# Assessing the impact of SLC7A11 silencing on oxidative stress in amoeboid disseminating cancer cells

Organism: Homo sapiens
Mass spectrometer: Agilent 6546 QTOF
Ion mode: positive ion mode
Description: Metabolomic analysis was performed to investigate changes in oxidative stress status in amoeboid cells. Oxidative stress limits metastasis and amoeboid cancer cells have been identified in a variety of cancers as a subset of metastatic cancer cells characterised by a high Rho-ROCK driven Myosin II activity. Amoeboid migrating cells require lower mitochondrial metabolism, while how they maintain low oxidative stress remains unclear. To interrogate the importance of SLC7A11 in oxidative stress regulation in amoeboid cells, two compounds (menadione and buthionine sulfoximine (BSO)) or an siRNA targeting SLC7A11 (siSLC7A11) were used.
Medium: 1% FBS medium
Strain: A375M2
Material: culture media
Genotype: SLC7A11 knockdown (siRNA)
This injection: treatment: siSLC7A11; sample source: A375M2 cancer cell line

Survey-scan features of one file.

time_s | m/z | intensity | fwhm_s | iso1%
417 | 302.121 | 7.7e3 | 7 | -
417 | 288.106 | 7.2e3 | 7 | -
417 | 135.067 | 7.0e3 | 4 | -
417 | 306.115 | 7.0e3 | 6 | -
417 | 623.947 | 7.0e3 | 9 | -
417 | 951.070 | 6.7e3 | 5 | 39
417 | 532.191 | 5.7e3 | 4 | -
418 | 247.073 | 3.4e4 | 6 | 14
418 | 579.985 | 2.9e4 | 7 | 17
418 | 410.039 | 2.8e4 | 8 | 17
418 | 404.024 | 2.5e4 | 7 | 19
418 | 201.068 | 2.0e4 | 6 | -
418 | 586.000 | 1.5e4 | 8 | 25
418 | 449.161 | 1.5e4 | 8 | -
418 | 427.179 | 1.3e4 | 9 | 28
418 | 256.163 | 1.1e4 | 7 | -
418 | 126.000 | 1.1e4 | 7 | -
418 | 277.029 | 1.1e4 | 6 | -
418 | 769.090 | 1.1e4 | 5 | -
418 | 929.087 | 1.0e4 | 4 | 31
418 | 100.021 | 9.2e3 | 7 | -
418 | 753.123 | 8.8e3 | 6 | 56
418 | 777.929 | 8.1e3 | 7 | -
418 | 217.062 | 7.2e3 | 6 | -
418 | 564.014 | 7.1e3 | 7 | -
418 | 761.964 | 6.5e3 | 8 | -
418 | 491.141 | 6.2e3 | 6 | -
418 | 945.054 | 5.9e3 | 4 | -
419 | 330.200 | 2.3e4 | 5 | 23
419 | 320.071 | 1.8e4 | 7 | 16
419 | 151.982 | 1.3e4 | 8 | -
419 | 120.010 | 1.1e4 | 7 | -
419 | 524.189 | 9.1e3 | 6 | 38
419 | 755.948 | 7.7e3 | 6 | -
419 | 230.137 | 7.1e3 | 20 | -
419 | 288.073 | 6.8e3 | 5 | -
419 | 136.061 | 6.1e3 | 15 | -
419 | 266.111 | 5.5e3 | 14 | -
420 | 675.138 | 1.6e4 | 6 | 41
420 | 659.170 | 8.5e3 | 7 | -
420 | 681.153 | 8.5e3 | 5 | -
420 | 857.114 | 6.9e3 | 5 | -
420 | 851.099 | 6.7e3 | 5 | -
420 | 274.069 | 6.0e3 | 4 | -
420 | 873.085 | 5.8e3 | 6 | -
420 | 151.046 | 5.7e3 | 12 | -
420 | 739.980 | 5.4e3 | 9 | -
421 | 310.075 | 4.0e4 | 9 | 18
421 | 254.111 | 1.8e4 | 7 | -
421 | 470.054 | 1.3e4 | 6 | -
421 | 136.038 | 9.7e3 | 6 | -
421 | 152.030 | 9.1e3 | 9 | -
421 | 102.054 | 8.9e3 | 8 | -
421 | 277.090 | 6.6e3 | 8 | -
421 | 258.106 | 6.1e3 | 6 | -
422 | 587.199 | 3.6e4 | 5 | 27
422 | 508.013 | 3.0e4 | 6 | 15
422 | 304.148 | 2.9e4 | 6 | 22
422 | 441.162 | 2.8e4 | 7 | 25
422 | 276.093 | 2.7e4 | 8 | 19
422 | 603.165 | 1.9e4 | 5 | 29
422 | 182.043 | 1.8e4 | 7 | -
422 | 492.046 | 1.7e4 | 6 | -
422 | 757.146 | 1.7e4 | 4 | 48
422 | 355.141 | 1.5e4 | 7 | -
422 | 609.182 | 1.2e4 | 5 | -
422 | 249.053 | 1.1e4 | 6 | -
422 | 779.126 | 1.1e4 | 5 | -
422 | 124.036 | 9.6e3 | 7 | -
422 | 763.161 | 9.4e3 | 4 | -
422 | 661.993 | 9.2e3 | 7 | -
422 | 266.079 | 9.2e3 | 5 | -
422 | 523.979 | 9.2e3 | 6 | -
422 | 250.101 | 8.4e3 | 6 | -
422 | 174.122 | 8.1e3 | 5 | -
422 | 785.142 | 8.0e3 | 4 | -
422 | 852.299 | 7.8e3 | 4 | -
422 | 801.107 | 7.4e3 | 4 | -
422 | 244.127 | 6.9e3 | 7 | -
422 | 795.091 | 6.5e3 | 5 | -
422 | 277.145 | 6.2e3 | 22 | -
422 | 470.070 | 6.0e3 | 6 | -
422 | 425.185 | 5.7e3 | 8 | -
422 | 463.144 | 5.4e3 | 6 | -
423 | 220.067 | 3.5e4 | 5 | -
423 | 272.157 | 1.8e4 | 8 | 17
423 | 514.028 | 1.1e4 | 6 | -
423 | 683.975 | 9.7e3 | 7 | -
423 | 705.956 | 8.9e3 | 6 | -
423 | 175.107 | 8.3e3 | 6 | -
423 | 157.078 | 8.2e3 | 9 | -
423 | 332.191 | 8.0e3 | 9 | -
423 | 529.995 | 7.4e3 | 6 | -
423 | 668.009 | 6.3e3 | 7 | -
423 | 296.121 | 5.9e3 | 12 | -
423 | 326.142 | 5.4e3 | 7 | -
424 | 574.120 | 2.9e4 | 6 | 26
424 | 554.172 | 1.7e4 | 5 | 29
424 | 576.154 | 1.0e4 | 5 | -
424 | 510.147 | 9.4e3 | 5 | -
424 | 560.185 | 8.7e3 | 5 | -
424 | 115.074 | 7.6e3 | 6 | -
424 | 228.085 | 7.5e3 | 6 | -
424 | 538.197 | 6.6e3 | 5 | -
424 | 730.135 | 6.3e3 | 5 | -
425 | 229.116 | 7.7e3 | 9 | -
426 | 481.002 | 1.9e4 | 5 | -
426 | 527.162 | 1.3e4 | 5 | -
426 | 193.105 | 1.1e4 | 7 | -
426 | 325.086 | 9.6e3 | 5 | -
426 | 471.021 | 7.1e3 | 6 | -
426 | 301.075 | 6.3e3 | 5 | -
426 | 269.059 | 5.4e3 | 8 | -
427 | 237.132 | 3.1e4 | 6 | 19
427 | 164.080 | 2.3e4 | 6 | -
427 | 136.086 | 2.2e4 | 7 | -
427 | 168.062 | 2.2e4 | 5 | -
427 | 401.164 | 1.8e4 | 6 | 23
427 | 134.070 | 1.5e4 | 6 | -
427 | 108.055 | 1.4e4 | 6 | -
427 | 111.054 | 1.4e4 | 6 | -
427 | 139.049 | 9.1e3 | 6 | -
427 | 107.059 | 8.9e3 | 7 | -
427 | 138.101 | 8.1e3 | 5 | -
427 | 263.112 | 7.7e3 | 7 | -
427 | 158.080 | 6.9e3 | 9 | -
427 | 112.086 | 6.7e3 | 5 | -
427 | 218.090 | 5.9e3 | 5 | -
428 | 123.078 | 3.5e4 | 7 | -
428 | 158.959 | 2.3e4 | 6 | -
428 | 170.091 | 2.2e4 | 6 | -
428 | 146.080 | 1.1e4 | 6 | -
428 | 104.070 | 1.1e4 | 5 | -
428 | 146.059 | 9.8e3 | 6 | -
428 | 207.122 | 8.7e3 | 7 | -
428 | 135.054 | 5.9e3 | 5 | -
428 | 178.096 | 5.3e3 | 15 | -
429 | 124.086 | 3.7e4 | 8 | -
429 | 109.075 | 3.0e4 | 5 | -
429 | 100.020 | 2.0e4 | 5 | -
429 | 251.148 | 1.8e4 | 7 | -
429 | 731.145 | 1.8e4 | 5 | -
429 | 284.123 | 1.5e4 | 6 | -
429 | 238.116 | 1.4e4 | 6 | -
429 | 217.062 | 1.4e4 | 5 | -
429 | 755.947 | 1.2e4 | 7 | -
429 | 427.179 | 1.1e4 | 5 | -
429 | 423.146 | 1.1e4 | 11 | 29
429 | 951.069 | 9.8e3 | 5 | -
429 | 176.080 | 9.5e3 | 8 | -
429 | 213.085 | 9.0e3 | 15 | -
429 | 617.933 | 8.1e3 | 6 | -
429 | 426.005 | 6.5e3 | 8 | -
429 | 141.065 | 6.2e3 | 11 | -
430 | 199.069 | 3.7e4 | 5 | -
430 | 120.010 | 2.9e4 | 5 | -
430 | 769.090 | 2.7e4 | 5 | 37
430 | 323.130 | 2.4e4 | 7 | -
430 | 277.029 | 2.0e4 | 5 | -
430 | 355.142 | 1.9e4 | 9 | 38
430 | 153.065 | 1.7e4 | 20 | 18
430 | 753.121 | 1.4e4 | 4 | 45
430 | 945.053 | 1.3e4 | 5 | 34
430 | 929.087 | 1.2e4 | 5 | 41
430 | 775.104 | 1.2e4 | 6 | 41
430 | 311.151 | 1.0e4 | 8 | -
430 | 564.009 | 9.7e3 | 7 | -
430 | 113.070 | 8.3e3 | 15 | -
430 | 449.161 | 8.1e3 | 6 | -
430 | 128.015 | 8.0e3 | 5 | -
430 | 791.069 | 7.5e3 | 5 | -
430 | 967.031 | 7.4e3 | 5 | 54
430 | 739.979 | 6.3e3 | 5 | -
430 | 105.000 | 6.0e3 | 4 | -
430 | 983.000 | 5.5e3 | 7 | -
431 | 410.039 | 3.5e4 | 8 | 17
431 | 648.126 | 2.9e4 | 7 | 35
431 | 165.030 | 2.5e4 | 8 | -
431 | 601.966 | 1.7e4 | 8 | -
431 | 586.001 | 1.5e4 | 8 | 32
431 | 109.004 | 1.3e4 | 6 | -
431 | 777.930 | 1.0e4 | 6 | -
431 | 632.149 | 9.3e3 | 7 | 38
431 | 246.126 | 8.7e3 | 10 | -
431 | 753.132 | 7.8e3 | 6 | -
431 | 824.089 | 7.1e3 | 10 | 37
431 | 294.152 | 6.8e3 | 9 | -
431 | 761.962 | 6.5e3 | 8 | -
431 | 101.070 | 6.1e3 | 28 | -
431 | 535.116 | 6.0e3 | 5 | -
431 | 564.021 | 5.8e3 | 6 | -
432 | 144.101 | 3.1e4 | 5 | -
432 | 301.141 | 2.4e4 | 4 | -
432 | 304.148 | 1.1e4 | 9 | -
432 | 607.982 | 9.2e3 | 10 | -
432 | 670.107 | 8.1e3 | 6 | -
432 | 432.021 | 7.9e3 | 10 | -
432 | 623.948 | 7.6e3 | 8 | -
432 | 846.063 | 7.5e3 | 7 | -
432 | 799.909 | 7.0e3 | 8 | -
432 | 654.132 | 5.8e3 | 5 | -
432 | 533.179 | 5.5e3 | 12 | -
433 | 527.162 | 2.7e4 | 5 | 25
433 | 703.124 | 2.4e4 | 6 | -
433 | 549.144 | 2.0e4 | 5 | 23
433 | 511.191 | 1.9e4 | 5 | 27
433 | 249.082 | 1.9e4 | 7 | -
433 | 354.148 | 1.6e4 | 6 | -
433 | 725.103 | 1.6e4 | 5 | -
433 | 396.896 | 1.6e4 | 7 | -
433 | 110.974 | 1.5e4 | 23 | -
433 | 747.087 | 1.2e4 | 5 | -
433 | 465.032 | 1.2e4 | 6 | -
433 | 283.067 | 1.2e4 | 5 | -
433 | 533.170 | 1.1e4 | 5 | -
433 | 793.245 | 1.1e4 | 5 | -
433 | 678.946 | 1.1e4 | 6 | -
433 | 574.120 | 1.1e4 | 5 | -
433 | 658.256 | 1.1e4 | 5 | -
433 | 821.245 | 1.1e4 | 4 | -
433 | 545.246 | 9.9e3 | 4 | -
433 | 414.152 | 9.0e3 | 5 | -
433 | 402.073 | 8.3e3 | 4 | -
433 | 725.325 | 8.1e3 | 23 | 38
433 | 432.235 | 7.8e3 | 5 | -
433 | 205.093 | 5.7e3 | 4 | -
433 | 985.174 | 5.5e3 | 4 | -
434 | 326.130 | 3.4e4 | 8 | 16
434 | 481.002 | 2.8e4 | 6 | 16
434 | 239.032 | 2.5e4 | 15 | -
434 | 771.266 | 2.4e4 | 5 | 32
434 | 555.159 | 2.2e4 | 7 | 34
434 | 256.163 | 2.0e4 | 9 | -
434 | 423.133 | 1.6e4 | 4 | 38
434 | 443.043 | 1.4e4 | 7 | -
434 | 483.136 | 1.4e4 | 6 | -
434 | 799.259 | 1.2e4 | 5 | 43
434 | 269.108 | 1.2e4 | 14 | -
434 | 433.166 | 1.1e4 | 8 | -
434 | 656.964 | 1.1e4 | 7 | -
434 | 418.878 | 1.1e4 | 7 | -
434 | 741.071 | 1.0e4 | 6 | -
434 | 258.142 | 9.8e3 | 6 | -
434 | 309.153 | 9.7e3 | 4 | -
434 | 242.915 | 8.8e3 | 6 | -
434 | 440.860 | 8.8e3 | 5 | -
434 | 502.984 | 8.3e3 | 6 | -
434 | 436.976 | 8.1e3 | 5 | -
434 | 307.062 | 7.9e3 | 8 | -
434 | 352.145 | 7.2e3 | 4 | -
434 | 700.927 | 7.0e3 | 7 | -
434 | 917.033 | 6.4e3 | 5 | -
435 | 157.096 | 3.6e4 | 21 | -
435 | 100.081 | 2.3e4 | 21 | -
435 | 157.074 | 1.6e4 | 6 | -
435 | 294.140 | 6.2e3 | 5 | -
435 | 297.153 | 5.5e3 | 7 | -
435 | 327.114 | 5.3e3 | 4 | -
436 | 203.080 | 1.9e4 | 6 | -
436 | 221.090 | 1.5e4 | 7 | -
436 | 158.127 | 1.1e4 | 5 | -
436 | 374.913 | 9.2e3 | 29 | -
436 | 731.118 | 8.0e3 | 8 | -
436 | 270.058 | 5.5e3 | 5 | -
437 | 248.076 | 2.3e4 | 5 | -
437 | 127.059 | 1.7e4 | 21 | -
437 | 317.070 | 1.2e4 | 7 | -
437 | 158.034 | 8.2e3 | 9 | -
437 | 662.977 | 6.9e3 | 7 | -
437 | 144.064 | 6.7e3 | 6 | -
437 | 182.043 | 6.3e3 | 15 | -
437 | 401.163 | 6.1e3 | 5 | -
437 | 583.151 | 5.7e3 | 5 | -
437 | 184.050 | 5.5e3 | 16 | -
438 | 277.137 | 3.4e4 | 6 | 15
438 | 122.026 | 2.7e4 | 5 | -
438 | 153.101 | 2.5e4 | 14 | -
438 | 487.016 | 2.5e4 | 8 | 15
438 | 168.062 | 2.4e4 | 5 | -
438 | 404.023 | 2.3e4 | 5 | -
438 | 262.163 | 2.2e4 | 6 | -
438 | 126.000 | 2.0e4 | 5 | -
438 | 231.132 | 2.0e4 | 6 | -
438 | 151.982 | 1.7e4 | 5 | -
438 | 125.070 | 1.3e4 | 12 | -
438 | 100.021 | 1.2e4 | 5 | -
438 | 311.053 | 1.0e4 | 6 | -
438 | 122.059 | 1.0e4 | 14 | -
438 | 190.069 | 1.0e4 | 5 | -
438 | 108.043 | 9.4e3 | 16 | -
438 | 155.116 | 7.5e3 | 5 | -
438 | 676.120 | 6.6e3 | 9 | -
438 | 305.118 | 5.9e3 | 6 | -
439 | 320.071 | 3.3e4 | 5 | 16
439 | 142.085 | 3.3e4 | 14 | 15
439 | 169.132 | 2.4e4 | 13 | 10
439 | 504.210 | 1.6e4 | 13 | 28
439 | 166.071 | 1.1e4 | 7 | -
439 | 153.039 | 8.2e3 | 11 | -
439 | 146.059 | 6.9e3 | 7 | -
439 | 527.192 | 6.5e3 | 6 | -
439 | 124.075 | 6.1e3 | 14 | -
440 | 186.074 | 1.2e4 | 6 | -
440 | 273.142 | 1.1e4 | 6 | -
440 | 132.064 | 1.0e4 | 6 | -
440 | 292.124 | 7.2e3 | 6 | -
441 | 267.104 | 3.0e4 | 9 | -
441 | 378.174 | 7.7e3 | 7 | -
441 | 374.902 | 7.6e3 | 5 | -
442 | 155.080 | 3.6e4 | 20 | -
442 | 139.085 | 2.4e4 | 15 | -
442 | 634.983 | 2.0e4 | 6 | -
442 | 259.073 | 2.0e4 | 6 | 14
442 | 245.146 | 1.7e4 | 8 | -
442 | 703.124 | 1.7e4 | 5 | 31
442 | 414.994 | 1.3e4 | 6 | -
442 | 460.024 | 1.2e4 | 6 | -
442 | 279.072 | 1.1e4 | 8 | -
442 | 771.265 | 1.1e4 | 4 | -
442 | 479.141 | 1.1e4 | 11 | -
442 | 434.210 | 1.0e4 | 9 | -
442 | 380.091 | 9.9e3 | 6 | -
442 | 285.036 | 9.6e3 | 7 | -
442 | 725.100 | 8.1e3 | 4 | -
442 | 566.841 | 7.8e3 | 37 | -
442 | 741.071 | 7.1e3 | 4 | -
442 | 218.147 | 6.6e3 | 7 | -
442 | 699.130 | 6.1e3 | 10 | -
442 | 128.077 | 5.7e3 | 20 | -
442 | 402.072 | 5.4e3 | 8 | -
443 | 217.117 | 1.9e4 | 16 | -
443 | 213.067 | 1.6e4 | 7 | -
443 | 496.968 | 1.2e4 | 7 | -
443 | 150.054 | 1.2e4 | 10 | -
443 | 672.932 | 7.9e3 | 12 | -
443 | 507.201 | 7.5e3 | 11 | -
443 | 917.032 | 6.1e3 | 8 | -
443 | 137.070 | 6.1e3 | 7 | -
443 | 529.181 | 6.0e3 | 11 | -
443 | 454.179 | 6.0e3 | 5 | -
443 | 401.006 | 5.5e3 | 16 | -
443 | 221.021 | 5.3e3 | 18 | -
444 | 175.085 | 2.4e4 | 6 | -
444 | 158.058 | 2.2e4 | 6 | -
444 | 291.098 | 2.0e4 | 12 | 18
444 | 165.030 | 1.9e4 | 7 | -
444 | 159.064 | 1.7e4 | 6 | -
444 | 158.043 | 1.1e4 | 9 | -
444 | 109.004 | 1.1e4 | 7 | -
444 | 337.146 | 7.2e3 | 4 | -
444 | 182.056 | 6.2e3 | 6 | -
444 | 136.038 | 6.0e3 | 7 | -
445 | 152.055 | 3.2e4 | 7 | -
445 | 279.065 | 1.7e4 | 13 | -
445 | 320.094 | 1.1e4 | 9 | -
445 | 297.099 | 8.0e3 | 9 | -
445 | 547.170 | 7.5e3 | 9 | -
445 | 138.052 | 6.6e3 | 15 | -
445 | 309.091 | 6.0e3 | 6 | -
445 | 461.028 | 5.8e3 | 16 | -
445 | 237.120 | 5.5e3 | 12 | -
446 | 213.121 | 3.3e4 | 14 | -
446 | 525.188 | 2.5e4 | 6 | 24
446 | 455.026 | 2.4e4 | 12 | 13
446 | 151.060 | 1.0e4 | 8 | -
446 | 477.007 | 1.0e4 | 11 | -
446 | 787.279 | 1.0e4 | 7 | -
446 | 398.127 | 8.7e3 | 7 | -
446 | 630.988 | 6.8e3 | 10 | -
446 | 492.972 | 5.9e3 | 10 | -
446 | 519.173 | 5.8e3 | 5 | -
446 | 167.116 | 5.7e3 | 16 | -
446 | 526.187 | 5.4e3 | 7 | -
447 | 227.111 | 2.2e4 | 8 | -
447 | 194.102 | 1.8e4 | 6 | -
447 | 240.082 | 1.2e4 | 7 | -
447 | 177.101 | 1.1e4 | 11 | -
447 | 249.069 | 1.1e4 | 8 | -
447 | 197.988 | 8.6e3 | 8 | -
447 | 638.234 | 8.3e3 | 7 | -
447 | 418.190 | 6.2e3 | 4 | -
447 | 217.093 | 5.4e3 | 15 | -
448 | 269.055 | 3.7e4 | 10 | 13
448 | 295.099 | 2.0e4 | 6 | -
448 | 616.254 | 1.9e4 | 6 | 34
448 | 317.069 | 1.9e4 | 7 | -
448 | 211.142 | 1.5e4 | 6 | -
448 | 285.019 | 1.2e4 | 7 | -
448 | 508.995 | 1.0e4 | 7 | -
448 | 471.037 | 8.9e3 | 5 | -
448 | 186.056 | 7.3e3 | 7 | -
448 | 662.978 | 7.3e3 | 7 | -
448 | 583.151 | 6.4e3 | 4 | -
448 | 154.047 | 6.2e3 | 9 | -
448 | 545.192 | 5.7e3 | 5 | -
449 | 232.076 | 3.7e4 | 6 | 27
449 | 156.064 | 3.6e4 | 7 | -
449 | 487.015 | 3.3e4 | 6 | 15
449 | 137.045 | 3.1e4 | 7 | -
449 | 729.300 | 2.5e4 | 5 | 46
